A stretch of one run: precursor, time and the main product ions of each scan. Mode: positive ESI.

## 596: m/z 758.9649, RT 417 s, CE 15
110.029   34; 112.040   44; 115.088   32;
129.102   47; 139.088   66; 159.077   37;
169.099   35; 217.088   36; 227.063   100;
245.073   38; 286.105   37; 286.145   57;
316.108   54; 316.115   32; 428.234   43;
438.918   36; 478.801   32; 585.576   38;
593.961   45; 653.259   34; 663.068   35;
665.317   45; 671.142   52; 676.933   37;
683.289   32; 687.330   37; 696.347   72;
711.380   49; 712.344   33; 731.869   32;
734.811   31; 737.292   31; 749.987   34;
751.223   34; 755.358   31; 756.501   32

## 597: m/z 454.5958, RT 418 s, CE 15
103.054   50; 104.055   56; 110.072   68;
113.090   48; 120.080   49; 120.083   50;
129.102   100; 136.060   66; 137.045   55;
153.101   55; 157.083   49; 167.083   93;
167.118   53; 172.088   52; 173.041   96;
194.132   76; 199.070   50; 215.198   44;
226.152   50; 227.102   98; 241.117   53;
248.112   49; 271.210   61; 309.991   47;
310.676   66; 351.763   64; 359.134   87;
361.184   60; 365.909   54; 370.975   45;
385.166   63; 396.097   51; 413.262   49;
427.208   55; 432.875   52; 437.190   94

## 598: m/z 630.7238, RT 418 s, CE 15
110.073   48; 110.099   31; 129.104   75;
166.905   33; 167.120   29; 191.091   27;
197.128   28; 235.105   30; 245.127   29;
356.175   28; 384.677   37; 393.869   31;
447.224   53; 488.308   28; 490.203   39;
528.291   34; 556.781   27; 557.710   47;
567.084   29; 570.302   100; 582.667   27;
592.425   30; 592.507   35; 592.520   28;
598.615   42; 599.077   55; 599.302   33;
599.331   29; 608.271   31; 610.493   53;
610.819   31; 616.702   56; 620.349   38;
626.283   40; 627.307   49; 630.732   76

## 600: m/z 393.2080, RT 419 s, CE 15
120.083   1; 129.101   1; 136.063   1;
147.093   1; 155.943   1; 159.090   1;
173.124   1; 175.798   1; 178.089   1;
187.113   2; 193.086   1; 193.091   1;
196.110   1; 198.067   1; 208.020   1;
216.827   1; 235.049   1; 239.072   1;
241.103   1; 243.149   1; 244.078   1;
245.097   1; 248.105   1; 255.143   1;
259.985   1; 269.947   1; 286.142   1;
286.152   1; 289.775   1; 302.113   1;
308.188   1; 312.793   1; 313.071   1;
377.676   1; 385.042   1; 393.208   100

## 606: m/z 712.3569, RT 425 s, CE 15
110.072   62; 126.054   46; 129.103   100;
136.074   95; 155.078   39; 157.062   46;
163.085   40; 185.091   48; 213.123   39;
226.122   78; 232.806   41; 240.129   61;
486.239   41; 497.748   40; 500.107   40;
564.557   50; 578.085   58; 578.773   42;
591.822   42; 605.286   57; 623.271   41;
634.540   49; 638.639   46; 645.613   41;
646.278   48; 653.601   62; 664.315   59;
666.697   40; 681.591   38; 682.331   41;
686.348   48; 697.522   42; 703.820   40;
704.571   42; 712.358   82

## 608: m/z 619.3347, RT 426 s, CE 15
110.071   33; 112.086   31; 119.049   38;
120.081   45; 129.068   43; 129.102   57;
129.106   39; 136.076   100; 151.833   27;
169.095   31; 179.094   29; 179.119   28;
226.122   27; 226.152   38; 291.254   35;
321.153   27; 324.169   44; 356.199   26;
372.185   29; 401.247   28; 407.233   27;
423.235   54; 445.228   27; 454.906   40;
498.271   31; 506.260   35; 531.857   32;
539.974   28; 543.270   33; 580.607   40;
590.031   30; 595.891   30; 600.445   35;
607.323   52; 613.992   33; 617.343   79

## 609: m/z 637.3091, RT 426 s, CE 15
110.071   79; 118.879   34; 129.103   100;
130.062   36; 132.084   34; 136.076   36;
167.116   33; 169.096   57; 213.129   33;
317.284   46; 341.154   44; 349.182   36;
361.181   58; 370.329   42; 422.202   36;
459.240   37; 462.191   57; 492.294   33;
494.926   50; 526.613   37; 545.645   38;
551.018   48; 571.298   77; 578.290   41;
580.738   50; 590.926   39; 594.437   49;
595.094   44; 595.318   53; 597.538   38;
606.294   44; 621.691   46; 625.692   73;
629.628   43; 635.544   42; 637.317   64

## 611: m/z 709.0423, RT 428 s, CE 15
100.043   51; 154.101   58; 155.081   69;
167.081   82; 345.812   50; 379.452   55;
423.660   53; 451.749   50; 523.674   49;
552.923   65; 568.242   58; 574.748   84;
583.259   52; 609.303   58; 633.928   52;
639.565   59; 645.004   64; 650.098   64;
666.314   78; 681.307   58; 684.058   56;
684.083   49; 684.895   69; 693.144   57;
694.555   53; 694.825   54; 697.320   61;
698.329   78; 700.336   100; 700.892   53;
701.672   55; 702.303   68; 702.341   90;
703.919   61; 705.075   51; 707.336   69

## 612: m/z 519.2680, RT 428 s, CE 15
110.073   37; 110.096   37; 116.071   36;
120.079   42; 129.102   100; 129.106   69;
136.073   35; 136.114   28; 175.118   35;
181.100   33; 195.113   59; 227.102   30;
236.065   37; 240.133   47; 250.117   36;
250.156   39; 254.108   40; 272.092   30;
323.213   32; 338.925   28; 347.697   28;
347.713   36; 359.884   57; 372.222   39;
420.267   30; 424.478   28; 426.191   29;
427.215   28; 434.078   28; 453.167   43;
458.250   33; 462.242   31; 478.960   30;
481.684   38; 482.018   59; 515.414   34

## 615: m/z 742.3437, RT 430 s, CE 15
115.086   53; 129.103   84; 136.090   37;
197.126   33; 254.113   39; 284.140   44;
421.509   31; 443.228   39; 501.908   36;
504.192   32; 526.279   35; 605.298   32;
638.661   34; 656.301   44; 656.754   39;
661.650   38; 661.991   51; 678.339   45;
679.005   32; 693.363   32; 698.552   38;
703.346   44; 708.342   57; 715.320   34;
716.306   48; 725.853   35; 726.271   38;
729.151   48; 730.211   34; 731.997   43;
733.048   78; 737.946   49; 738.366   36;
739.340   55; 740.562   46; 742.346   100

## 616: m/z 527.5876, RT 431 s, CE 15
110.073   28; 112.087   19; 120.079   25;
126.057   21; 128.059   19; 129.102   100;
130.095   20; 154.049   27; 168.117   19;
175.119   22; 181.061   26; 189.064   22;
193.097   40; 214.260   33; 237.138   45;
260.146   19; 319.142   21; 342.136   21;
357.651   29; 364.692   20; 367.154   21;
369.675   19; 401.273   24; 406.042   22;
409.145   19; 436.189   29; 437.772   25;
445.256   35; 448.930   29; 458.249   29;
467.011   26; 479.236   22; 499.270   24;
503.250   25; 505.178   29; 524.279   28

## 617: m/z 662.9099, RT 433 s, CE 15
110.073   99; 120.081   60; 129.066   45;
129.102   77; 130.051   48; 136.076   56;
147.060   35; 199.107   42; 209.090   39;
239.113   52; 248.112   51; 256.125   42;
333.688   39; 421.119   35; 437.159   100;
467.264   39; 467.874   44; 478.581   46;
515.920   48; 534.253   40; 552.255   38;
564.916   38; 566.187   85; 566.204   44;
578.565   36; 596.066   38; 607.002   39;
609.278   39; 618.903   42; 620.309   36;
621.653   45; 632.539   67; 641.615   55;
642.292   39; 648.335   57; 657.272   38

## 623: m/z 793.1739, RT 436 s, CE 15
129.103   83; 141.102   47; 144.065   54;
199.073   46; 227.066   67; 369.144   39;
442.663   42; 473.198   40; 572.269   61;
597.477   83; 617.468   63; 650.263   45;
654.536   42; 659.353   49; 689.347   50;
701.233   40; 709.357   53; 727.327   48;
728.414   51; 733.050   48; 738.134   58;
738.768   59; 745.396   49; 747.324   100;
752.196   47; 754.393   48; 757.110   44;
758.126   57; 765.575   44; 766.221   42;
784.545   53; 786.915   52; 789.185   44;
789.365   48; 790.721   49; 791.666   46

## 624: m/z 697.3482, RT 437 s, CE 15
110.073   100; 120.083   29; 129.102   65;
130.052   32; 147.113   25; 226.117   28;
279.147   31; 474.262   32; 552.298   27;
555.704   31; 556.644   39; 575.910   24;
581.302   36; 582.322   45; 614.308   32;
616.268   35; 622.749   26; 624.078   26;
627.264   29; 630.976   33; 644.022   25;
647.282   25; 655.321   36; 659.332   41;
661.527   29; 667.600   28; 668.973   36;
670.042   50; 673.319   30; 680.574   29;
684.320   25; 689.096   25; 692.034   30;
692.285   27; 697.350   72

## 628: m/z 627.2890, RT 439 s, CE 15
110.070   32; 120.079   16; 129.099   20;
129.104   27; 130.052   19; 130.067   16;
136.076   24; 186.124   28; 187.127   14;
227.122   14; 284.100   13; 411.144   14;
418.717   12; 508.213   14; 515.771   14;
516.228   13; 516.273   38; 525.261   14;
526.231   16; 548.803   13; 562.689   17;
564.311   17; 569.548   15; 581.190   13;
583.913   16; 593.301   18; 593.486   14;
595.754   26; 596.259   15; 598.281   15;
604.763   70; 611.740   13; 618.275   25;
618.292   19; 618.779   14; 627.284   100

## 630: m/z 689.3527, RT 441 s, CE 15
105.070   56; 110.070   46; 126.055   53;
186.121   44; 196.142   42; 396.181   42;
400.179   58; 455.546   62; 489.240   46;
539.821   43; 544.040   59; 561.549   50;
602.277   63; 623.026   51; 623.481   84;
635.304   49; 657.289   70; 661.150   60;
663.233   64; 663.758   56; 664.970   47;
665.718   55; 666.287   46; 672.143   59;
673.254   94; 673.754   60; 677.251   47;
680.303   53; 682.324   51; 683.029   49;
683.099   44; 683.441   100; 684.335   73;
685.340   45; 685.601   77; 687.347   48

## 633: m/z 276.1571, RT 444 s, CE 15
116.969   3; 118.045   6; 126.030   8;
127.008   3; 128.066   6; 129.072   6;
130.051   6; 131.131   3; 143.048   5;
144.055   3; 144.864   4; 148.017   4;
170.025   4; 171.037   10; 173.052   24;
174.055   3; 181.059   4; 183.039   5;
183.917   4; 184.041   6; 189.068   11;
190.073   4; 201.046   100; 202.047   6;
202.052   8; 205.064   3; 207.081   11;
218.070   5; 233.066   4; 235.076   6;
237.089   3; 247.071   3; 247.077   3;
249.055   3; 263.068   5; 265.085   11

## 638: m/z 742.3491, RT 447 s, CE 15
110.072   42; 125.160   41; 129.102   95;
136.076   47; 167.080   45; 201.125   45;
231.124   42; 240.133   40; 348.990   37;
412.195   42; 513.260   38; 524.232   37;
547.249   45; 561.223   39; 605.299   46;
636.962   44; 645.491   45; 646.329   37;
661.646   41; 661.666   62; 667.035   43;
685.326   43; 694.357   51; 695.909   67;
709.749   52; 712.818   39; 719.297   44;
731.884   71; 734.194   42; 734.339   50;
737.057   39; 738.046   72; 738.621   73;
740.347   52; 740.768   41; 742.349   100

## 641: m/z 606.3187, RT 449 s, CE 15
110.071   25; 110.075   15; 129.103   100;
167.079   15; 167.121   14; 199.071   19;
209.094   15; 222.125   20; 226.116   29;
235.118   14; 244.093   15; 251.156   15;
259.109   16; 291.140   17; 328.149   15;
337.189   19; 362.188   15; 478.261   18;
487.469   16; 495.267   16; 499.869   15;
501.768   29; 531.277   23; 532.215   19;
533.561   29; 542.530   16; 545.426   16;
580.333   17; 580.703   20; 581.175   26;
595.271   16; 597.158   17; 598.305   20;
600.554   18; 604.577   15; 606.315   35

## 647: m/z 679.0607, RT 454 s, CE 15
129.103   100; 130.107   6; 155.082   6;
185.092   9; 195.077   7; 205.096   7;
209.091   11; 213.087   12; 215.138   7;
216.134   6; 222.124   11; 226.117   22;
240.099   6; 240.134   18; 257.125   7;
585.249   14; 635.118   8; 635.319   10;
635.512   5; 635.523   8; 638.730   7;
638.919   7; 652.141   8; 652.343   6;
655.541   21; 655.743   38; 655.941   33;
655.951   10; 656.140   24; 656.344   11;
657.932   8; 658.138   5; 661.335   6;
661.545   12; 676.630   6; 679.058   17

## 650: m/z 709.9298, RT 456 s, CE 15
102.056   7; 129.102   100; 139.087   8;
185.093   18; 195.077   7; 195.113   10;
209.092   13; 212.103   6; 213.087   23;
216.135   8; 222.123   9; 226.119   29;
240.134   15; 585.250   8; 616.117   8;
635.519   20; 638.924   10; 655.544   15;
655.733   9; 655.748   14; 655.942   24;
656.137   17; 656.338   16; 656.358   6;
656.541   8; 657.933   12; 658.540   7;
661.137   11; 661.339   13; 661.537   8;
707.068   8; 707.211   8; 707.359   12;
707.503   10; 707.645   27; 709.926   13

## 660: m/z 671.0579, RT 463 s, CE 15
110.070   58; 113.069   55; 129.100   100;
139.088   46; 155.084   59; 183.152   53;
185.089   51; 212.106   51; 213.088   96;
227.126   67; 234.129   43; 264.089   43;
308.158   51; 335.990   56; 364.170   47;
391.200   46; 398.266   54; 455.966   51;
477.935   60; 500.249   45; 529.617   49;
547.538   93; 567.584   45; 570.726   64;
604.323   44; 616.523   51; 619.272   73;
619.925   45; 626.779   46; 628.358   76;
629.931   48; 640.726   49; 655.115   43;
655.536   49; 661.348   46; 663.310   74

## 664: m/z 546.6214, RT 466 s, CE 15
102.057   30; 103.052   33; 109.052   33;
109.077   40; 110.072   78; 112.039   31;
120.082   100; 129.102   100; 130.052   38;
139.087   56; 153.103   35; 155.082   32;
166.096   31; 169.062   41; 177.079   29;
178.050   32; 180.113   29; 214.161   29;
242.087   34; 284.155   28; 308.196   42;
328.173   38; 334.134   28; 430.137   33;
437.253   28; 473.284   31; 478.925   41;
482.747   31; 483.564   31; 491.272   30;
515.204   39; 523.215   36; 525.254   30;
530.613   35; 531.277   28; 541.855   36

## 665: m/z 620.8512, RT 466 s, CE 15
120.082   14; 127.087   6; 129.067   12;
129.102   100; 139.089   8; 141.102   12;
152.142   6; 155.082   8; 167.117   6;
168.104   12; 170.043   9; 171.078   8;
185.094   20; 195.111   7; 205.097   9;
209.091   9; 209.099   10; 215.141   8;
216.132   8; 222.126   8; 226.118   17;
227.131   6; 230.116   11; 240.136   13;
241.085   9; 292.124   9; 295.142   8;
324.122   6; 327.164   6; 550.265   7;
554.049   6; 585.255   8; 599.923   7;
603.590   8; 612.715   14; 617.306   8

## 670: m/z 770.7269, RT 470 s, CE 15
129.103   55; 185.092   9; 213.086   15;
213.093   6; 222.122   5; 226.119   13;
244.125   6; 355.160   5; 658.832   10;
659.343   6; 661.544   4; 672.581   5;
744.183   4; 745.131   9; 745.631   11;
746.392   8; 761.027   5; 763.108   4;
763.356   5; 763.911   6; 764.892   6;
767.398   11; 767.552   7; 767.569   5;
767.712   5; 767.730   14; 767.886   13;
768.049   11; 770.722   100; 770.735   63

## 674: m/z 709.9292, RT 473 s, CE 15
129.103   100; 141.102   12; 169.097   15;
195.113   16; 205.097   12; 213.085   14;
213.090   18; 226.119   42; 240.096   13;
240.135   30; 460.211   15; 497.234   12;
598.329   11; 615.933   20; 635.731   13;
638.720   13; 645.523   14; 654.329   13;
655.536   50; 655.736   26; 655.755   38;
655.935   32; 655.954   16; 656.131   13;
656.150   24; 656.186   12; 656.342   36;
657.941   20; 661.136   15; 661.335   12;
661.746   27; 698.108   14; 707.213   25;
707.500   19; 707.890   14; 709.938   16

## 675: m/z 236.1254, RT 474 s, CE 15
103.111   12; 115.058   12; 118.923   17;
120.955   30; 123.948   8; 132.904   47;
133.982   15; 134.891   11; 135.012   34;
136.932   18; 138.078   15; 140.053   15;
147.827   9; 147.995   9; 149.910   9;
150.915   11; 151.925   12; 152.905   11;
156.889   33; 158.029   9; 160.918   8;
161.022   29; 162.022   13; 168.876   18;
168.927   12; 172.997   8; 176.984   9;
177.898   19; 189.979   9; 195.933   12;
196.073   15; 210.182   15; 219.166   8;
219.206   18; 236.127   100

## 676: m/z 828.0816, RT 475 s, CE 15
129.103   70; 130.108   23; 136.061   24;
195.075   19; 213.088   18; 218.077   32;
320.807   20; 344.154   16; 483.053   18;
483.071   21; 756.543   19; 774.547   22;
796.077   20; 800.867   21; 804.315   18;
813.073   21; 813.339   25; 814.337   27;
817.884   16; 819.254   20; 822.908   21;
825.245   69; 825.846   17; 825.919   32;
826.384   35; 828.072   100

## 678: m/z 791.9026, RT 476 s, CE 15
129.102   70; 157.097   22; 208.111   21;
240.136   24; 389.728   34; 438.196   20;
455.146   20; 489.752   23; 719.711   24;
730.370   21; 745.635   31; 748.918   22;
762.867   24; 769.243   20; 769.787   20;
772.343   22; 773.637   30; 781.885   20;
784.883   24; 786.702   26; 786.884   24;
787.215   27; 787.590   30; 789.062   35;
789.580   35; 790.240   34; 790.357   20;
790.382   64; 791.904   100

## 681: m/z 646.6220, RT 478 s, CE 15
109.108   23; 110.072   48; 129.102   100;
130.105   46; 143.120   25; 159.076   23;
185.091   28; 199.109   26; 226.117   32;
240.139   23; 303.216   23; 303.225   28;
377.145   31; 391.181   27; 412.910   24;
442.249   30; 451.170   25; 454.751   25;
496.255   24; 536.758   40; 556.282   25;
594.350   30; 606.830   38; 616.303   27;
622.322   24; 630.363   48; 631.342   29;
631.834   27; 633.135   28; 634.342   39;
636.811   25; 638.184   44; 641.823   30;
644.327   32; 644.469   23; 646.627   79

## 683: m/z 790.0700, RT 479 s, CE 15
129.104   19; 226.117   10; 245.081   11;
286.136   13; 658.972   11; 695.803   10;
706.593   10; 709.151   10; 739.189   12;
751.251   11; 752.902   10; 762.879   11;
767.411   17; 768.903   10; 769.000   13;
774.338   15; 774.374   11; 774.748   13;
775.381   14; 776.382   16; 779.384   16;
780.371   11; 781.346   11; 782.880   10;
783.351   13; 785.524   10; 786.242   11;
786.763   12; 787.413   14; 790.065   100

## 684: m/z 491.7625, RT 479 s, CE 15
110.073   39; 120.081   100; 129.106   57;
130.086   49; 142.066   41; 144.080   43;
154.087   34; 165.994   31; 169.108   44;
193.062   33; 195.111   43; 197.128   34;
219.124   55; 238.141   32; 246.127   45;
252.096   40; 257.049   32; 294.142   32;
302.046   32; 314.140   36; 317.161   44;
318.825   35; 336.687   35; 338.179   35;
339.211   32; 367.742   34; 375.016   36;
401.252   35; 418.702   44; 422.178   63;
433.743   36; 440.748   33; 449.237   56;
452.317   35; 463.275   35; 474.254   79

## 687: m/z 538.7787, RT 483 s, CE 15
101.074   31; 102.054   39; 110.072   29;
112.085   42; 116.072   21; 127.086   21;
129.100   46; 129.103   100; 130.047   25;
130.052   25; 136.089   17; 139.085   19;
147.076   18; 159.095   30; 169.096   70;
169.132   50; 183.150   18; 226.120   23;
229.126   24; 238.024   31; 240.132   50;
240.138   31; 378.005   19; 392.095   18;
396.255   19; 405.209   25; 425.702   28;
425.909   17; 435.687   19; 481.258   19;
484.013   32; 488.376   22; 502.212   23;
502.780   17; 508.797   23; 522.254   22

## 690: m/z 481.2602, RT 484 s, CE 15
481.260   100

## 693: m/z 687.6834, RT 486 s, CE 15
101.070   15; 110.073   14; 129.102   42;
157.134   10; 167.083   9; 171.076   12;
171.080   10; 180.113   12; 195.113   9;
226.119   15; 238.119   9; 239.150   18;
240.095   8; 240.136   19; 258.109   9;
331.122   17; 394.190   10; 485.736   11;
517.299   10; 587.097   11; 591.814   9;
618.236   14; 621.123   10; 630.380   10;
632.320   9; 649.316   11; 650.003   19;
660.381   11; 668.940   10; 669.348   9;
670.379   9; 682.006   14; 682.331   13;
684.054   12; 684.314   11; 687.687   100

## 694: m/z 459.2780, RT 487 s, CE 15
102.055   52; 120.081   77; 136.077   71;
140.068   37; 143.117   62; 156.088   40;
157.097   46; 172.074   38; 183.114   40;
198.063   33; 206.068   39; 211.102   33;
217.099   38; 231.117   33; 238.049   49;
240.134   34; 251.113   33; 256.048   50;
258.107   35; 261.940   38; 275.082   50;
280.083   35; 291.128   34; 323.138   47;
324.990   100; 325.157   81; 325.187   39;
337.236   45; 370.986   39; 378.205   36;
379.205   34; 399.710   65; 413.952   40;
416.224   43; 440.205   35; 445.211   41

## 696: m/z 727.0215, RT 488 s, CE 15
111.072   51; 114.055   90; 129.103   87;
155.080   79; 156.084   90; 203.068   56;
212.100   73; 224.103   55; 226.116   51;
231.060   53; 313.154   50; 344.108   100;
415.144   53; 472.164   91; 525.801   55;
543.203   74; 618.330   88; 620.857   95;
644.960   59; 649.140   57; 660.349   53;
663.331   52; 667.318   50; 683.958   83;
686.961   51; 699.844   50; 703.866   95;
706.783   64; 713.125   72; 717.341   54;
720.685   52; 725.357   98

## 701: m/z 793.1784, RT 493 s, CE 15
129.104   100; 130.049   36; 141.105   35;
169.100   28; 173.055   51; 199.070   30;
222.126   26; 227.065   54; 245.075   29;
316.115   27; 387.148   36; 438.167   26;
473.194   34; 564.277   33; 595.250   26;
612.644   34; 626.314   30; 651.816   41;
687.567   33; 690.360   27; 703.806   28;
709.834   26; 723.626   41; 747.398   28;
748.711   32; 758.555   36; 765.168   33;
769.134   44; 774.635   30; 788.351   29;
789.062   74; 789.901   45; 791.546   29

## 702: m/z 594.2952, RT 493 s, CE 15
102.056   37; 110.074   51; 112.090   34;
112.111   49; 120.081   50; 129.103   100;
136.077   51; 156.102   36; 169.131   45;
183.149   64; 194.124   37; 197.103   56;
226.118   37; 230.116   43; 320.704   52;
356.100   34; 376.673   42; 387.730   39;
394.243   39; 413.723   41; 425.194   40;
426.225   37; 427.198   43; 442.213   44;
450.208   40; 487.208   40; 506.217   52;
526.698   37; 538.278   58; 538.748   36;
562.269   34; 565.669   40; 577.725   34;
586.297   52; 592.279   70; 594.299   67

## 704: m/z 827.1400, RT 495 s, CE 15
129.102   85; 130.050   48; 253.036   59;
493.277   54; 496.688   60; 544.222   52;
629.285   47; 669.329   61; 729.979   56;
733.393   89; 751.376   65; 751.797   70;
755.325   56; 759.864   54; 773.883   64;
776.485   67; 785.019   49; 787.541   100;
798.326   67; 801.343   54; 802.293   57;
805.124   47; 805.478   48; 807.225   61;
808.332   92; 815.029   67; 818.525   95;
819.251   59; 821.374   82; 827.129   98

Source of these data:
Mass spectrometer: Waters SYNAPT G2-S
